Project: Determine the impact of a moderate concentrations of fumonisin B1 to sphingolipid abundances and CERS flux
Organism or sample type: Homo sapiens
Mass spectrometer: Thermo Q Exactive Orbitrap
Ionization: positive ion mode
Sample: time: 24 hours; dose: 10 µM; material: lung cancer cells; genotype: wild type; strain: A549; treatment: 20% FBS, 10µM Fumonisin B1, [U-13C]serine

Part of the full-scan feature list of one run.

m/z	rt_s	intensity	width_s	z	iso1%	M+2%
827.664	737	1.1e6	6	1	71	-
808.621	737	9.1e5	6	-	-	-
503.431	737	7.2e5	4	-	-	-
1521.203	737	6.3e5	4	-	-	-
816.629	737	5.7e5	6	-	-	-
1552.165	737	4.1e5	4	-	-	-
1498.159	737	9.8e5	9	-	-	-
984.258	737	8.0e5	7	1	61	-
1633.607	737	7.7e5	5	-	-	-
1757.539	737	7.1e5	3	1	63	-
707.570	737	6.7e5	6	-	-	-
1500.167	737	5.8e5	3	-	-	-
846.622	737	5.2e5	10	-	-	-
578.522	737	4.8e5	7	-	-	-
1472.143	737	3.3e5	5	-	-	-
1492.205	738	1.3e6	5	1	112	51
953.837	738	1.2e6	18	-	-	-
563.540	738	1.1e6	6	1	37	-
849.633	738	9.8e5	11	-	-	-
733.594	738	9.1e5	10	-	-	-
1221.347	738	9.0e5	5	-	-	-
820.586	738	8.2e5	16	-	-	-
1222.345	738	1.2e6	4	1	74	37
792.553	738	1.1e6	6	1	47	-
617.551	738	9.0e5	9	-	-	-
784.561	738	8.4e5	3	-	-	-
1546.216	738	5.2e5	5	1	79	-
780.552	738	4.9e5	10	-	-	-
958.880	738	3.7e5	13	-	-	-
705.614	738	3.5e5	3	-	-	-
706.567	739	1.9e6	5	-	-	-
1558.216	739	1.1e6	6	1	123	53
848.616	739	6.7e5	5	-	-	-
846.639	739	6.7e5	5	-	-	-
618.554	739	6.1e5	5	-	-	-
429.089	739	5.0e5	3	-	-	-
850.573	739	4.8e5	3	-	-	-
949.805	739	4.6e5	12	-	-	-
854.729	739	2.4e5	3	-	-	-
1220.345	739	8.6e5	6	-	-	-
